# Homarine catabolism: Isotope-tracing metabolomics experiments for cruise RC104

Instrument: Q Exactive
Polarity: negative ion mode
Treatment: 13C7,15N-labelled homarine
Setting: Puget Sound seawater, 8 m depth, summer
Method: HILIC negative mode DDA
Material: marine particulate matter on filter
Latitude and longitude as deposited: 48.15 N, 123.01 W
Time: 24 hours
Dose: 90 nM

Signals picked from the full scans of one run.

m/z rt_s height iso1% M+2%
190.9179 1005 7.4e4 - -
61.1149 1005 7.1e4 - -
211.2787 1005 4.4e4 - -
76.9901 1005 2.4e4 - -
239.1398 1005 1.3e4 - -
141.9653 1007 1.6e4 - -
99.9245 1008 5.1e4 - -
382.8169 1008 1.7e4 - -
290.8661 1008 1.4e4 - -
92.9743 1008 1.3e4 - -
296.8734 1008 1.2e4 - -
157.0108 1009 1.5e4 - -
112.9980 1009 1.3e4 - -
61.1148 1010 6.6e4 - -
294.8770 1010 2.6e4 - -
338.8599 1010 1.8e4 - -
122.0235 1010 1.2e4 - -
98.9655 1011 7.4e4 - -
305.8742 1011 3.2e4 - -
358.8561 1011 1.8e4 - -
178.0614 1011 1.5e4 - -
174.0776 1011 1.5e4 - -
101.9796 1011 1.3e4 - -
164.9385 1013 8.5e4 - -
282.8696 1013 3.2e4 - -
278.8812 1013 1.9e4 - -
253.9024 1013 1.3e4 - -
147.0302 1014 1.6e4 - -
176.0821 1014 1.6e4 - -
135.0348 1014 1.5e4 - -
149.0540 1014 1.4e4 - -
143.9145 1016 5.7e4 - -
228.0885 1016 1.8e4 - -
96.9870 1016 1.5e4 - -
237.1240 1017 2.4e4 - -
274.8809 1017 1.7e4 - -
61.0009 1018 9.0e4 - -
141.0003 1018 7.3e4 - -
61.1149 1018 7.0e4 - -
211.2791 1018 4.9e4 - -
